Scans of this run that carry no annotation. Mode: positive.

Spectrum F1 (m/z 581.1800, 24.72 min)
M/Z & relative abundance \\
117.0110 & 100 \\
551.1673 & 35 \\
118.0143 & 26 \\
525.1837 & 24 \\
119.0150 & 10 \\
393.0893 & 9 \\
435.1633 & 8 \\
280.1198 & 3 \\
337.0260 & 3 \\
279.1167 & 3 \\

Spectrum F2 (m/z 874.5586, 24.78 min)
M/Z & relative abundance \\
621.3411 & 100 \\
857.6576 & 99 \\
692.5199 & 81 \\
311.3781 & 80 \\
575.6654 & 29 \\
850.1780 & 22 \\
842.4983 & 21 \\
832.5742 & 21 \\
694.3871 & 20 \\
798.5513 & 19 \\
752.8757 & 18 \\
737.2104 & 18 \\
603.4520 & 17 \\
308.9649 & 16 \\
597.6625 & 16 \\
601.4043 & 15 \\
839.7329 & 15 \\
577.5573 & 14 \\

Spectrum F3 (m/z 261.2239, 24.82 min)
M/Z & relative abundance \\
243.1931 & 100 \\
149.0624 & 12 \\
163.0985 & 12 \\
135.0454 & 9 \\
177.1069 & 8 \\
173.1852 & 6 \\
161.1212 & 5 \\
147.0604 & 5 \\
187.1856 & 5 \\
121.0815 & 5 \\
233.1955 & 4 \\
159.0607 & 3 \\

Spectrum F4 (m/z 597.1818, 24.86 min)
M/Z & relative abundance \\
345.0526 & 100 \\
391.0139 & 86 \\
117.0109 & 55 \\
433.1574 & 32 \\
361.0029 & 31 \\
297.0311 & 26 \\
377.0941 & 17 \\
244.9993 & 16 \\
181.0274 & 14 \\
541.1195 & 13 \\
597.1803 & 12 \\
147.0217 & 12 \\
165.0324 & 12 \\
135.0216 & 8 \\
283.2652 & 6 \\
281.0360 & 5 \\
327.0418 & 5 \\
226.9887 & 5 \\

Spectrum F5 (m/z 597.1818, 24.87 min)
M/Z & relative abundance \\
390.9718 & 100 \\
541.0962 & 80 \\
345.0077 & 21 \\
433.1429 & 9 \\
283.2188 & 5 \\
361.0500 & 5 \\
567.1264 & 4 \\
579.3908 & 4 \\

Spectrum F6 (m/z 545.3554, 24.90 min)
M/Z & relative abundance \\
486.4303 & 100 \\
527.4549 & 65 \\
528.4736 & 39 \\
482.4416 & 29 \\
485.4435 & 28 \\
489.2755 & 19 \\
515.2542 & 16 \\
509.3050 & 15 \\
457.6628 & 13 \\
239.1673 & 12 \\
500.5374 & 11 \\
339.1342 & 11 \\
317.2706 & 11 \\
287.2676 & 10 \\
538.8917 & 10 \\
473.3331 & 10 \\
370.2120 & 9 \\
335.1787 & 8 \\

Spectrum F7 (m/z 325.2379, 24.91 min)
M/Z & relative abundance \\
253.1830 & 100 \\
307.2931 & 25 \\
235.2503 & 7 \\
289.3043 & 6 \\
217.2653 & 5 \\
271.3393 & 3 \\

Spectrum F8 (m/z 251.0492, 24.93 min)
M/Z & relative abundance \\
233.1419 & 100 \\
175.0981 & 40 \\
223.1505 & 16 \\
191.2076 & 10 \\
117.1409 & 10 \\
181.1446 & 9 \\
209.0852 & 9 \\
163.1709 & 8 \\
195.1438 & 8 \\
137.1634 & 8 \\
149.1151 & 7 \\
153.1361 & 7 \\
109.0524 & 6 \\
151.1816 & 6 \\
95.1245 & 6 \\
205.2441 & 5 \\
218.9572 & 5 \\
135.1515 & 4 \\

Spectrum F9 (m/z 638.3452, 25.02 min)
M/Z & relative abundance \\
582.2505 & 100 \\
526.1873 & 28 \\
581.2468 & 15 \\
525.1837 & 9 \\
393.0887 & 8 \\
394.0921 & 7 \\
337.0265 & 4 \\

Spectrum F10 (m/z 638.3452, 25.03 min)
M/Z & relative abundance \\
582.2558 & 100 \\
581.2934 & 17 \\
621.3110 & 10 \\
583.2339 & 4 \\
526.1893 & 3 \\

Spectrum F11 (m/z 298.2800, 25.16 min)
M/Z & relative abundance \\
281.2026 & 100 \\
280.3013 & 22 \\
239.1677 & 17 \\
263.2000 & 9 \\
245.1989 & 4 \\
221.1751 & 4 \\

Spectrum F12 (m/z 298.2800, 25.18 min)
M/Z & relative abundance \\
281.2408 & 100 \\
280.2936 & 25 \\
239.2248 & 15 \\
263.2435 & 10 \\
245.2658 & 4 \\

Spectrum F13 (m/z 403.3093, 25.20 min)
M/Z & relative abundance \\
385.2856 & 100 \\
284.2355 & 12 \\
343.1922 & 10 \\
171.0938 & 10 \\
241.2107 & 8 \\
191.0975 & 8 \\
347.1805 & 8 \\
283.2861 & 7 \\
261.2067 & 6 \\
358.3636 & 6 \\
319.2503 & 6 \\
295.1896 & 6 \\
265.1399 & 6 \\
340.3569 & 5 \\
266.8270 & 4 \\
303.2702 & 4 \\
239.1939 & 4 \\
359.2350 & 4 \\

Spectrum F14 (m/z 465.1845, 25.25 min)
M/Z & relative abundance \\
258.9550 & 100 \\
409.1090 & 34 \\
212.9953 & 27 \\

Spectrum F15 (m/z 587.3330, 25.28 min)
M/Z & relative abundance \\
529.3969 & 100 \\
340.4120 & 82 \\
341.4137 & 58 \\
569.4528 & 57 \\
339.2939 & 44 \\
570.4626 & 37 \\
531.2614 & 27 \\
500.5244 & 26 \\
578.6600 & 24 \\
511.5185 & 16 \\
480.8655 & 15 \\
575.7458 & 13 \\
568.4329 & 11 \\
551.1582 & 10 \\
283.3040 & 9 \\
561.2622 & 8 \\
499.3974 & 8 \\
527.2865 & 7 \\

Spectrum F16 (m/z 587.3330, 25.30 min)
M/Z & relative abundance \\
340.3729 & 100 \\
569.3915 & 73 \\
341.3050 & 69 \\
529.2403 & 57 \\
339.2963 & 54 \\
570.4972 & 28 \\
511.3231 & 27 \\
531.2268 & 18 \\
524.3883 & 15 \\
500.4627 & 15 \\
480.8510 & 12 \\
578.3323 & 11 \\
576.0357 & 10 \\
418.3390 & 9 \\
461.3398 & 8 \\
433.2122 & 8 \\
420.3364 & 7 \\
503.4270 & 7 \\

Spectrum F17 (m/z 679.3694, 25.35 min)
M/Z & relative abundance \\
623.3235 & 100 \\
662.5290 & 56 \\
578.2716 & 45 \\
551.5345 & 27 \\
661.3701 & 26 \\
175.0973 & 26 \\
651.4616 & 26 \\
577.5436 & 25 \\
667.5869 & 21 \\
549.8570 & 20 \\
383.3417 & 18 \\
507.4745 & 18 \\
647.4376 & 17 \\
621.4321 & 15 \\
657.4163 & 12 \\
184.0726 & 12 \\
557.5161 & 12 \\
336.3182 & 11 \\

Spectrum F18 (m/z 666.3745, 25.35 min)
M/Z & relative abundance \\
621.3153 & 100 \\
509.1894 & 38 \\
565.2527 & 16 \\
335.1797 & 10 \\
279.1168 & 9 \\
453.1270 & 7 \\
271.2080 & 6 \\
433.1575 & 5 \\
215.1447 & 3 \\
223.0538 & 3 \\

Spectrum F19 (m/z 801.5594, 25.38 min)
M/Z & relative abundance \\
219.1495 & 100 \\
784.5725 & 23 \\
783.8003 & 13 \\
728.5414 & 9 \\
203.1530 & 7 \\

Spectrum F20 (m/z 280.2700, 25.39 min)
M/Z & relative abundance \\
263.2331 & 100 \\
245.2069 & 39 \\
262.2711 & 18 \\
244.2140 & 4 \\
165.1595 & 4 \\

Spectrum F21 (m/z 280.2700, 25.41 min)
M/Z & relative abundance \\
263.2512 & 100 \\
245.2216 & 44 \\
262.1946 & 20 \\
244.2018 & 5 \\
165.1959 & 4 \\
179.1175 & 3 \\

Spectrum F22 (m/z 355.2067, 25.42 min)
M/Z & relative abundance \\
215.0372 & 100 \\
283.2471 & 77 \\
337.2983 & 42 \\
158.9975 & 36 \\
266.9794 & 9 \\
299.2162 & 7 \\
148.9715 & 6 \\
281.2367 & 5 \\
269.1971 & 4 \\
263.2649 & 4 \\
225.0662 & 3 \\
85.0540 & 3 \\
213.0702 & 3 \\

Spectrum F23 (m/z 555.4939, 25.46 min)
M/Z & relative abundance \\
538.5997 & 100 \\
520.4902 & 22 \\
521.4208 & 21 \\
499.3504 & 14 \\
537.4338 & 9 \\
278.2946 & 4 \\
503.5188 & 4 \\
539.4388 & 4 \\

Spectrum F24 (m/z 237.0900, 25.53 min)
M/Z & relative abundance \\
195.0377 & 100 \\
116.9690 & 93 \\
134.9796 & 14 \\
152.9904 & 4 \\
219.2125 & 4 \\

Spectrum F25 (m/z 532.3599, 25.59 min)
M/Z & relative abundance \\
431.2376 & 100 \\
375.1747 & 94 \\
487.3006 & 40 \\
532.3580 & 8 \\
319.1114 & 4 \\

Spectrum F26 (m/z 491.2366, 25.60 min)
M/Z & relative abundance \\
435.1726 & 100 \\
271.1478 & 88 \\
491.2358 & 32 \\
215.0846 & 27 \\
165.0322 & 19 \\
379.1094 & 15 \\
229.0041 & 9 \\
183.0429 & 5 \\
417.1630 & 5 \\
135.0218 & 3 \\

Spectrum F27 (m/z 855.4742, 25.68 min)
M/Z & relative abundance \\
726.2498 & 100 \\
670.2271 & 68 \\
614.1633 & 14 \\
727.0095 & 4 \\

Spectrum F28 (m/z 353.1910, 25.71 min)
M/Z & relative abundance \\
281.2545 & 100 \\
335.3057 & 66 \\
83.0594 & 35 \\
263.2313 & 34 \\
336.3088 & 29 \\
158.9985 & 20 \\
297.0800 & 18 \\
215.0732 & 13 \\
299.2039 & 12 \\
211.0566 & 9 \\
245.2326 & 6 \\
279.1667 & 5 \\
317.2242 & 4 \\
225.1326 & 4 \\
307.3467 & 4 \\
97.0677 & 3 \\
223.1292 & 3 \\
185.2187 & 3 \\

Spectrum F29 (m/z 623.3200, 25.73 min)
M/Z & relative abundance \\
567.3006 & 100 \\
417.1768 & 61 \\
511.2371 & 36 \\
566.3398 & 31 \\
434.1841 & 21 \\
510.2116 & 19 \\
433.1693 & 16 \\
336.2035 & 12 \\
337.1724 & 9 \\
361.1586 & 9 \\
435.2415 & 9 \\
272.2530 & 9 \\
335.1661 & 7 \\
271.2068 & 7 \\
454.2112 & 5 \\
273.1633 & 5 \\
378.2375 & 5 \\
455.2492 & 5 \\

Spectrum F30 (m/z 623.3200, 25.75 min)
M/Z & relative abundance \\
567.2782 & 100 \\
417.1643 & 59 \\
511.2042 & 32 \\
566.2903 & 28 \\
434.1990 & 25 \\
510.2118 & 17 \\
433.1637 & 17 \\
435.2303 & 11 \\
336.1379 & 11 \\
337.2184 & 8 \\
272.1904 & 8 \\
335.1379 & 6 \\
361.1446 & 6 \\
273.2194 & 5 \\
242.1347 & 5 \\
271.1938 & 4 \\
454.1202 & 4 \\
565.4575 & 4 \\

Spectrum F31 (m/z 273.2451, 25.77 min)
M/Z & relative abundance \\
255.1752 & 100 \\
217.2112 & 33 \\
201.1989 & 15 \\
203.2150 & 13 \\
147.1720 & 11 \\
241.1910 & 10 \\
189.1602 & 10 \\
191.1725 & 9 \\
121.1625 & 9 \\
199.1342 & 9 \\
213.2338 & 6 \\
256.2055 & 6 \\
227.2554 & 6 \\
215.2509 & 5 \\
175.1569 & 5 \\
135.1086 & 4 \\
133.0549 & 4 \\
149.1156 & 3 \\

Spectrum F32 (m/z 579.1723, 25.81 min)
M/Z & relative abundance \\
549.1652 & 100 \\
523.1387 & 39 \\
390.9862 & 18 \\
433.1955 & 12 \\
467.0513 & 12 \\
335.1866 & 6 \\
279.1734 & 4 \\
465.1843 & 3 \\

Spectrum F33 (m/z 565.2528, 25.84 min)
M/Z & relative abundance \\
509.1747 & 100 \\
335.1523 & 18 \\
271.1549 & 10 \\
453.1196 & 8 \\
279.0707 & 5 \\
547.5499 & 5 \\
309.3819 & 4 \\
281.2520 & 4 \\
241.1237 & 4 \\

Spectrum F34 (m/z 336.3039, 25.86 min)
M/Z & relative abundance \\
319.2856 & 100 \\
318.3343 & 44 \\
301.3069 & 26 \\
280.0302 & 14 \\
290.2500 & 14 \\
300.3163 & 12 \\
224.2168 & 12 \\
294.2845 & 11 \\
95.1328 & 7 \\
223.2181 & 7 \\
150.0836 & 7 \\
319.9692 & 6 \\
283.3327 & 6 \\
252.2430 & 6 \\
281.2485 & 6 \\
234.1541 & 6 \\
156.1259 & 5 \\
238.2550 & 5 \\

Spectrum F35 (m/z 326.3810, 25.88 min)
M/Z & relative abundance \\
309.2025 & 100 \\
250.9561 & 75 \\
310.3270 & 20 \\
174.9251 & 8 \\
292.1897 & 7 \\
291.2142 & 6 \\
217.1578 & 5 \\
133.0727 & 4 \\
281.2405 & 4 \\
283.2044 & 4 \\
255.2719 & 3 \\

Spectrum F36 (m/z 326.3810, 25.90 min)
M/Z & relative abundance \\
326.3846 & 100 \\
309.2054 & 36 \\
251.0446 & 19 \\
310.3260 & 4 \\
291.1931 & 2 \\
217.1828 & 2 \\
292.2596 & 2 \\
175.0252 & 2 \\
133.1192 & 1 \\
267.1430 & 1 \\
177.1774 & 1 \\
215.1300 & 1 \\

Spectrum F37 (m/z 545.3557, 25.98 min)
M/Z & relative abundance \\
527.2970 & 100 \\
545.3551 & 89 \\
528.3973 & 85 \\
489.2195 & 72 \\
486.3740 & 13 \\
254.2807 & 12 \\
510.4721 & 12 \\
500.3378 & 12 \\
536.9456 & 10 \\
482.3516 & 7 \\
516.9792 & 7 \\
487.4293 & 6 \\
488.1765 & 6 \\
354.3373 & 6 \\
385.3038 & 6 \\
266.1976 & 5 \\
499.4396 & 5 \\
485.3239 & 5 \\

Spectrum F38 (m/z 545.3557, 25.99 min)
M/Z & relative abundance \\
528.4793 & 100 \\
527.2719 & 69 \\
489.2901 & 65 \\
482.4245 & 25 \\
424.2739 & 10 \\
537.0253 & 10 \\
481.5151 & 10 \\
266.1861 & 7 \\
314.3496 & 6 \\
263.0654 & 6 \\
499.3644 & 5 \\
433.0556 & 5 \\
485.3986 & 5 \\
227.1093 & 4 \\
387.2052 & 4 \\
503.3619 & 4 \\
486.3025 & 4 \\
529.9540 & 4 \\

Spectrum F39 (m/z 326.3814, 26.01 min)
M/Z & relative abundance \\
309.2587 & 100 \\
308.2961 & 69 \\
291.2584 & 39 \\
250.9703 & 34 \\
111.1288 & 8 \\
225.2430 & 7 \\
273.3258 & 7 \\
254.2814 & 5 \\
175.0065 & 5 \\
193.1078 & 5 \\
309.9748 & 5 \\
207.2305 & 4 \\
211.2433 & 4 \\
127.1181 & 4 \\
183.1938 & 4 \\
164.9695 & 3 \\
199.2254 & 3 \\
179.0793 & 3 \\

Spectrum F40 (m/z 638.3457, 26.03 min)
M/Z & relative abundance \\
582.2506 & 100 \\
526.1873 & 28 \\
581.2466 & 14 \\
525.1828 & 9 \\
393.0897 & 9 \\
394.0925 & 6 \\
337.0264 & 3 \\

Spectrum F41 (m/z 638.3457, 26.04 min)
M/Z & relative abundance \\
582.2548 & 100 \\
581.2975 & 15 \\
621.3238 & 11 \\
583.2162 & 4 \\
526.2792 & 3 \\

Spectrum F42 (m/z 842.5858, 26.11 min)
M/Z & relative abundance \\
311.3624 & 100 \\
825.4811 & 94 \\
824.3093 & 77 \\
787.4269 & 75 \\
283.2742 & 72 \\
820.0521 & 33 \\
495.2445 & 29 \\
833.5428 & 29 \\
807.3016 & 27 \\
723.6497 & 26 \\
353.1755 & 26 \\
614.5205 & 26 \\
798.5673 & 24 \\
239.1627 & 24 \\
692.4619 & 24 \\
760.5408 & 21 \\
601.2396 & 19 \\
741.4463 & 19 \\

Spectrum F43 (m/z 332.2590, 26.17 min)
M/Z & relative abundance \\
302.2481 & 100 \\
332.2605 & 11 \\
240.2706 & 4 \\

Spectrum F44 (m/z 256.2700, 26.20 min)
M/Z & relative abundance \\
202.1569 & 100 \\
201.1661 & 83 \\
238.1640 & 39 \\
239.1610 & 18 \\
220.1881 & 14 \\
183.1092 & 11 \\
184.1956 & 10 \\
221.2049 & 10 \\
164.2040 & 8 \\
181.1943 & 7 \\
163.1657 & 7 \\
186.0940 & 7 \\
224.1837 & 6 \\
95.1271 & 5 \\
157.1354 & 4 \\
182.1955 & 4 \\
88.1068 & 3 \\

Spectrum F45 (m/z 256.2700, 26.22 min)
M/Z & relative abundance \\
202.1835 & 100 \\
201.1533 & 73 \\
238.2744 & 29 \\
184.1649 & 15 \\
239.2439 & 14 \\
181.1708 & 5 \\
164.1496 & 4 \\
172.1466 & 4 \\
228.2546 & 4 \\

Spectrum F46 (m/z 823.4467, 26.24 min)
M/Z & relative abundance \\
694.2219 & 100 \\
638.1560 & 41 \\
219.0947 & 15 \\
582.1741 & 11 \\
750.4149 & 3 \\

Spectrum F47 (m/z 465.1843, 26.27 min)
M/Z & relative abundance \\
258.9607 & 100 \\
409.0999 & 33 \\
212.9942 & 25 \\

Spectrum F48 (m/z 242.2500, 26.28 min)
M/Z & relative abundance \\
242.2526 & 100 \\
224.2847 & 57 \\
225.2183 & 38 \\
113.8871 & 25 \\
144.0902 & 12 \\
184.1805 & 11 \\
210.1780 & 10 \\
152.1440 & 9 \\
116.1465 & 9 \\
187.2370 & 6 \\

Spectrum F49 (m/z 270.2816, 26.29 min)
M/Z & relative abundance \\
158.0962 & 100 \\
252.2072 & 14 \\
238.2779 & 6 \\
214.1156 & 3 \\
234.1561 & 3 \\

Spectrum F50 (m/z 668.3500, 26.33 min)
M/Z & relative abundance \\
623.3218 & 100 \\
165.0921 & 31 \\
511.1952 & 26 \\
510.1925 & 15 \\
235.1705 & 15 \\
567.2570 & 13 \\
166.0958 & 13 \\
236.1741 & 9 \\
612.2584 & 9 \\
377.0937 & 9 \\
622.3167 & 9 \\
378.0982 & 7 \\
433.1570 & 5 \\
179.1072 & 5 \\
280.1186 & 4 \\
336.1823 & 4 \\
566.2575 & 4 \\
153.0919 & 4 \\

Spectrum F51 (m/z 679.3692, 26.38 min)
M/Z & relative abundance \\
662.5281 & 100 \\
661.3327 & 58 \\
623.3596 & 55 \\
647.0552 & 53 \\
516.0820 & 47 \\
633.6160 & 45 \\
206.0523 & 31 \\
550.1935 & 27 \\
587.0034 & 26 \\
371.9378 & 25 \\
447.4414 & 24 \\
480.2502 & 24 \\
514.2552 & 24 \\
670.4577 & 23 \\
674.8409 & 23 \\
521.2842 & 22 \\
314.1825 & 21 \\
194.8957 & 20 \\

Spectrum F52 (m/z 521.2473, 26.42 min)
M/Z & relative abundance \\
195.0432 & 100 \\
465.1837 & 31 \\
271.1479 & 27 \\
215.0848 & 9 \\
165.0324 & 8 \\
521.2455 & 7 \\
409.1204 & 4 \\

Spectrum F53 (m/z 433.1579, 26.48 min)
M/Z & relative abundance \\
377.0666 & 100 \\
335.1592 & 80 \\
279.0683 & 34 \\
321.0011 & 30 \\
244.9581 & 11 \\
215.1137 & 10 \\
271.1975 & 9 \\
222.9886 & 8 \\

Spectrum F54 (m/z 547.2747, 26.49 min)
M/Z & relative abundance \\
491.3052 & 100 \\
529.5343 & 46 \\
530.4431 & 26 \\
489.2464 & 13 \\
490.3565 & 8 \\
329.0855 & 8 \\
311.3407 & 7 \\
511.4049 & 7 \\
501.5083 & 6 \\
533.1910 & 5 \\
457.4222 & 5 \\
432.2826 & 4 \\
292.2331 & 4 \\
505.2597 & 4 \\
407.4030 & 4 \\
351.2355 & 4 \\
517.1811 & 4 \\
160.0726 & 4 \\

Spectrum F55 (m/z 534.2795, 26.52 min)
M/Z & relative abundance \\
433.1576 & 100 \\
377.0944 & 37 \\
321.0313 & 25 \\
279.1166 & 21 \\
335.1794 & 16 \\
271.2078 & 14 \\
376.1788 & 10 \\
223.0536 & 10 \\
215.1447 & 8 \\
244.9990 & 6 \\
377.1833 & 5 \\

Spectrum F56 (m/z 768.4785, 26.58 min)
M/Z & relative abundance \\
488.3311 & 100 \\
489.4096 & 69 \\
696.5902 & 53 \\
487.3936 & 51 \\
627.6344 & 43 \\
712.5944 & 36 \\
738.0265 & 29 \\
760.2019 & 23 \\
711.4115 & 23 \\
433.2480 & 22 \\
639.4807 & 18 \\
377.4412 & 15 \\
677.7451 & 14 \\
750.5994 & 14 \\
523.6358 & 14 \\
657.3267 & 13 \\
281.1008 & 13 \\
376.1304 & 13 \\

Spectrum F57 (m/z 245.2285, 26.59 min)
M/Z & relative abundance \\
175.1385 & 100 \\
161.1135 & 90 \\
189.1631 & 84 \\
147.1053 & 70 \\
163.1376 & 54 \\
149.1075 & 50 \\
133.0902 & 42 \\
203.1547 & 34 \\
217.1508 & 33 \\
121.0815 & 30 \\
135.0958 & 27 \\
123.1157 & 16 \\
119.1502 & 14 \\
109.1255 & 11 \\
137.1816 & 11 \\
177.2184 & 10 \\
151.1249 & 10 \\
95.0993 & 10 \\

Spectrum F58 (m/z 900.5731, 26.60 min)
M/Z & relative abundance \\
622.3190 & 100 \\
623.3757 & 97 \\
621.2648 & 88 \\
883.9708 & 76 \\
844.4330 & 31 \\
378.1983 & 23 \\
881.8220 & 20 \\
566.3672 & 18 \\
510.1873 & 18 \\
587.7993 & 17 \\
891.6163 & 17 \\
791.2301 & 16 \\
261.3155 & 15 \\
241.1602 & 14 \\
565.3118 & 13 \\
872.6586 & 11 \\
602.5117 & 10 \\
882.7639 & 9 \\

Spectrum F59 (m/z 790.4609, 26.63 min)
M/Z & relative abundance \\
302.2195 & 100 \\
511.1261 & 31 \\
455.1457 & 12 \\
302.8323 & 4 \\

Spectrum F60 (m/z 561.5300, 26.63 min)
M/Z & relative abundance \\
281.2313 & 100 \\
280.2816 & 68 \\
282.2679 & 48 \\
264.2539 & 10 \\
265.2270 & 10 \\
505.1990 & 9 \\
543.4386 & 6 \\
247.2128 & 4 \\

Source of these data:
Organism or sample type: Mus musculus
Instrument: LTQ Orbitrap Velos
Preparation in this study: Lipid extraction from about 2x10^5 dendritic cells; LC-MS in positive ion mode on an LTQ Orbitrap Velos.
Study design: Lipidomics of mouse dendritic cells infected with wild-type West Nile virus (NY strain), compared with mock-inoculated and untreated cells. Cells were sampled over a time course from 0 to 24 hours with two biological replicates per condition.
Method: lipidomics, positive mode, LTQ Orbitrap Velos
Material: dendritic cells
Time: 24 h
Treatment: West Nile virus wild type (WNV-NY)
Title: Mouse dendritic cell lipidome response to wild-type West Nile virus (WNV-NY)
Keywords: omics, proteomics, West Nile virus
Accession: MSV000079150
